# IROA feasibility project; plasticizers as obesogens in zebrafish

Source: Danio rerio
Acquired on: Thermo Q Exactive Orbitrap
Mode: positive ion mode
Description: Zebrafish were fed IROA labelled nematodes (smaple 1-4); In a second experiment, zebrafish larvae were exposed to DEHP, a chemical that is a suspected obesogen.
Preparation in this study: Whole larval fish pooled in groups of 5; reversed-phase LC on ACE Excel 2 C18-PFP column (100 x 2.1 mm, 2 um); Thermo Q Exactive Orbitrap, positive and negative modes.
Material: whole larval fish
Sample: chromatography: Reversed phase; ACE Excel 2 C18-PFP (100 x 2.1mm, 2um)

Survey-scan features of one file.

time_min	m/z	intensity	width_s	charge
9.76	369.189	1.2e5	3	1
9.77	135.080	1.1e5	3	-
9.78	149.059	1.6e5	2	1
9.78	89.507	1.9e5	3	-
9.78	211.097	1.5e5	2	1
9.78	73.532	7.0e4	2	-
9.79	102.008	8.4e4	4	-
9.80	83.517	8.7e4	2	-
9.81	82.022	2.2e5	4	-
9.81	129.091	1.1e5	3	-
9.81	123.049	9.1e4	55	-
9.81	197.117	5.6e4	4	1
9.82	82.022	2.0e5	1	-
9.83	157.122	1.0e5	3	1
9.83	295.150	1.1e5	3	1
9.83	215.127	5.9e4	3	-
9.84	109.101	9.9e4	19	-
9.84	83.517	7.7e4	3	-
9.85	173.117	8.2e4	5	1
9.85	83.037	5.6e4	7	-
9.85	73.532	7.8e4	5	-
9.86	150.559	4.7e4	2	-
9.87	185.117	2.5e5	3	1
9.87	203.127	2.3e5	2	1
9.87	162.067	1.7e5	2	2
9.87	139.111	8.3e4	3	1
9.87	113.017	4.9e4	91	-
9.88	103.031	1.3e5	90	-
9.88	102.006	1.0e5	3	-
9.88	94.546	9.4e4	89	-
9.88	83.517	8.0e4	1	-
9.88	90.504	9.0e4	5	-
9.89	171.138	8.7e4	3	1
9.89	111.522	7.7e4	90	-
9.89	153.127	7.1e4	2	-
9.89	327.217	6.1e4	3	1
9.89	82.019	4.2e4	2	-
9.90	73.532	7.9e4	2	-
9.90	99.014	7.1e4	7	-
9.91	381.188	7.6e4	8	1
9.91	89.507	1.9e5	7	-
9.91	123.117	4.7e4	3	-
9.91	102.532	2.2e5	112	-
9.92	447.293	4.6e4	4	-
9.93	442.336	1.0e5	5	1
9.93	102.008	9.0e4	2	-
9.93	73.532	7.6e4	6	-
9.93	425.311	4.7e4	4	1
9.93	90.506	8.2e4	9	-
9.94	82.022	2.1e5	10	-
9.94	325.124	4.5e4	3	-
9.95	327.217	5.8e4	3	1
9.95	143.064	4.4e4	3	-
9.95	223.169	2.3e5	4	-
9.95	89.507	1.8e5	2	-
9.95	263.161	1.4e5	3	1
9.96	205.158	7.8e4	5	1
9.97	293.076	1.7e5	2	1
9.97	90.507	6.9e4	5	-
9.97	349.140	6.1e4	2	1
9.97	222.146	4.5e4	8	-
9.98	152.016	7.7e4	6	-
9.98	103.037	6.5e4	90	-
9.98	295.151	5.2e4	3	-
9.99	83.037	6.1e4	10	-
10.00	186.149	5.5e4	13	-
10.00	131.533	4.8e4	4	-
10.00	113.036	9.5e4	3	-
10.00	150.523	1.9e5	3	-
10.00	89.507	1.6e5	2	-
10.00	160.530	4.2e4	2	-
10.01	152.561	2.0e5	3	2
10.01	139.018	1.8e5	173	-
10.01	124.048	1.0e5	2	-
10.01	501.155	9.5e4	2	-
10.01	155.022	8.0e4	3	-
10.01	73.532	6.4e4	1	-
10.01	143.556	6.1e4	3	-
10.01	152.036	6.0e4	3	-
10.01	131.031	2.1e5	3	-
10.01	201.055	1.7e5	2	2
10.01	582.235	6.9e4	1	2
10.01	261.055	6.2e4	2	-
10.01	84.057	5.8e4	3	-
10.01	445.089	5.0e4	2	-
10.01	277.027	4.5e4	3	-
10.01	160.550	2.5e5	2	-
10.01	248.052	2.3e5	2	-
10.01	172.057	2.1e5	3	2
10.01	141.518	1.8e5	3	-
10.01	320.088	1.5e5	2	1
10.01	326.096	1.5e5	3	-
10.01	385.606	1.3e5	2	2
10.01	208.060	1.2e5	2	-
10.01	164.069	1.0e5	3	2
10.01	118.065	1.0e5	2	-
10.01	221.093	9.4e4	3	-
10.01	121.065	8.8e4	2	-
10.01	265.081	8.1e4	4	-
10.01	323.054	6.7e4	2	-
10.01	181.826	6.5e4	1	-
10.01	221.568	5.8e4	2	-
10.01	137.059	5.0e4	3	-
10.02	607.223	3.0e5	2	1
10.02	107.049	2.4e5	2	1
10.02	305.045	2.2e5	3	-
10.02	357.575	1.9e5	2	2
10.02	132.512	1.6e5	3	-
10.02	585.239	1.6e5	2	1
10.02	601.209	1.5e5	3	1
10.02	91.054	1.4e5	2	-
10.02	882.336	1.4e5	2	1
10.02	346.069	1.3e5	3	1
10.02	401.101	1.3e5	2	1
10.02	175.536	1.2e5	3	-
10.02	413.639	1.1e5	2	2
10.02	273.075	1.0e5	2	-
10.02	402.131	9.1e4	3	-
10.02	327.192	8.1e4	3	1
10.02	441.671	6.9e4	2	-
10.02	120.056	5.8e4	3	-
10.02	133.101	5.7e4	21	-
10.02	379.117	5.4e4	3	-
10.02	563.258	5.3e4	2	-
10.02	131.523	4.9e4	3	-
10.02	182.544	4.4e4	2	-
10.02	361.106	1.5e5	3	-
10.02	159.530	1.3e5	3	2
10.02	194.052	1.3e5	3	-
10.02	108.536	9.8e4	3	-
10.02	77.038	9.3e4	3	-
10.02	164.028	9.1e4	2	-
10.02	629.204	7.2e4	2	-
10.02	489.081	4.7e4	2	-
10.02	165.550	4.6e4	3	-
10.02	140.538	8.8e4	3	-
10.02	143.031	8.3e4	3	-
10.02	164.047	4.9e4	2	-
10.02	168.536	4.2e4	2	-
10.03	111.541	2.9e5	4	-
10.03	151.112	1.8e5	21	-
10.03	200.164	6.9e4	8	-
10.03	366.085	6.6e4	3	-
10.03	205.097	5.1e4	1	-
10.04	169.122	1.8e5	21	-
10.04	252.156	1.2e5	1	-
10.04	100.529	5.2e4	1	-
10.04	209.115	7.4e4	4	-
10.04	230.175	2.1e5	2	1
10.04	155.106	1.6e5	4	-
10.04	212.164	1.2e5	2	1
10.05	187.133	6.5e4	2	-
10.06	82.022	1.9e5	3	-
10.06	102.062	8.5e4	2	-
10.06	90.550	8.1e4	2	-
10.06	89.507	1.8e5	2	-
10.06	119.086	5.7e4	8	-
10.06	162.076	2.0e5	2	1
10.06	116.071	4.6e4	15	-
10.07	220.133	4.7e4	2	-
10.07	349.257	4.2e4	2	-
10.07	263.162	1.4e5	3	1
10.07	195.161	4.2e4	2	-
10.08	191.104	2.2e5	12	-
10.08	223.169	1.6e5	3	1
10.08	83.517	8.6e4	4	-
10.08	216.195	8.1e4	2	1
10.08	238.178	6.8e4	2	-
10.08	353.222	6.1e4	2	1
10.08	97.534	4.7e4	51	-
10.08	82.022	2.0e5	2	-
10.08	102.007	1.0e5	16	-
10.08	158.190	4.7e4	3	-
10.08	126.990	4.4e4	80	-
10.08	77.999	4.3e4	43	-
10.08	70.514	4.2e4	6	-
10.09	102.006	9.2e4	9	-
10.09	90.503	8.7e4	10	-
10.09	237.109	6.5e4	3	-
10.09	307.091	6.8e4	3	-
10.09	82.019	4.4e4	4	-
10.10	83.517	8.1e4	6	-
10.10	385.183	5.6e4	2	-
10.11	99.014	6.6e4	13	-
10.11	377.185	1.9e5	3	1
10.11	73.532	7.3e4	6	-
10.12	162.008	4.3e4	50	-
10.13	225.112	6.4e4	2	-
10.14	295.151	6.3e4	3	-
10.14	70.514	4.7e4	5	-
10.14	94.521	4.2e4	45	-
10.14	82.022	2.1e5	5	-
10.14	162.076	1.5e5	2	-
10.14	113.017	5.4e4	44	-
10.14	104.532	4.5e4	51	-
10.15	123.040	4.4e4	82	-
10.16	89.507	1.8e5	1	-
10.16	73.532	7.4e4	3	-
10.16	90.507	7.1e4	11	-
10.17	323.145	1.5e5	3	1
